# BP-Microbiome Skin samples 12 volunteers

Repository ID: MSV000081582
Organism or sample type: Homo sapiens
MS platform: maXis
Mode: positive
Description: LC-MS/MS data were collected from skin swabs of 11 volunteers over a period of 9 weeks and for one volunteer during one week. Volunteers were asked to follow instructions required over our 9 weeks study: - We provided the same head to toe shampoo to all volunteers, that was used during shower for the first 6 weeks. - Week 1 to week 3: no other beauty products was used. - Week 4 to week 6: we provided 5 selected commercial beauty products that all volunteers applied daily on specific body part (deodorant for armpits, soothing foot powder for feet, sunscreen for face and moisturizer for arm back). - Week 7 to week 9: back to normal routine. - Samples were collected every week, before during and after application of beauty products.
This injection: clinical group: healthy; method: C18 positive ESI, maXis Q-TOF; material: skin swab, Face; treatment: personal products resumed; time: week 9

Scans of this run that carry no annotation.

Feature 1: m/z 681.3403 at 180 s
# m/z,intensità
120.079,80.25
175.077,89.01
183.107,71.43
201.112,71.43
322.158,74.72
400.140,72.54
484.581,73.60
596.614,100.00
679.303,73.60
681.340,74.72

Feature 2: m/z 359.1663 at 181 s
# m/z,intensità
100.049,28.56
105.029,48.93
127.110,34.64
137.059,31.18
163.075,100.00
181.052,36.35
181.091,29.44
199.180,46.75
227.171,35.94
245.179,31.18

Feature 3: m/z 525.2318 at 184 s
# m/z,intensità
131.048,27.34
137.060,70.51
139.067,23.71
163.074,42.26
171.082,41.04
181.050,100.00
267.156,30.69
325.085,24.62
327.155,62.30
494.880,21.89

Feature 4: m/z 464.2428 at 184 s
# m/z,intensità
86.093,50.39
118.089,100.00
137.059,69.78
167.105,51.95
191.108,54.25
195.091,58.15
240.076,59.67
249.134,52.73
361.116,62.01
459.749,52.73

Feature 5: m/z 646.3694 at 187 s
# m/z,intensità
130.091,80.22
200.135,77.87
245.069,77.87
340.168,83.68
343.165,86.03
375.210,90.67
385.214,100.00
386.194,83.68
477.783,79.05
646.369,98.83

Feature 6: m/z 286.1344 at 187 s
# m/z,intensità
123.079,79.96
125.061,42.56
138.091,47.09
165.066,45.79
166.066,41.92
167.118,43.20
207.133,39.98
209.132,46.43
269.140,47.09
286.135,100.00

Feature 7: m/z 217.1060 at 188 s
# m/z,intensità
89.060,15.10
124.085,13.81
156.078,18.49
156.984,12.24
158.998,13.02
163.085,15.88
173.079,29.17
181.123,15.37
199.160,14.59
217.107,100.00

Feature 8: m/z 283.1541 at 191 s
# m/z,intensità
93.067,88.33
109.066,87.01
163.120,85.69
182.052,83.11
233.115,81.84
249.153,74.02
265.148,88.33
276.109,72.71
278.851,100.00
283.157,100.00

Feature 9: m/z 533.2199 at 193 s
# m/z,intensità
118.091,34.28
165.124,32.59
193.158,35.40
260.035,35.40
269.154,51.71
359.170,37.08
433.226,32.59
492.062,39.89
499.236,34.28
533.221,100.00

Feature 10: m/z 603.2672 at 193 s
# m/z,intensità
169.061,34.20
185.109,35.94
227.059,51.51
245.069,100.00
263.076,59.33
345.132,29.44
415.164,71.00
416.166,57.57
417.162,33.33
457.268,35.94

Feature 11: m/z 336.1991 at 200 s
# m/z,intensità
109.099,78.69
125.103,70.21
140.101,68.07
173.084,78.69
177.090,75.55
191.108,81.90
197.084,67.00
289.092,70.21
301.168,100.00
319.285,72.34

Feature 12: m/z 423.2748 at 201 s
# m/z,intensità
89.057,100.00
121.068,59.81
133.089,56.25
177.110,83.94
181.088,51.81
199.127,65.19
219.018,51.81
227.126,57.13
249.172,60.69
265.164,58.06
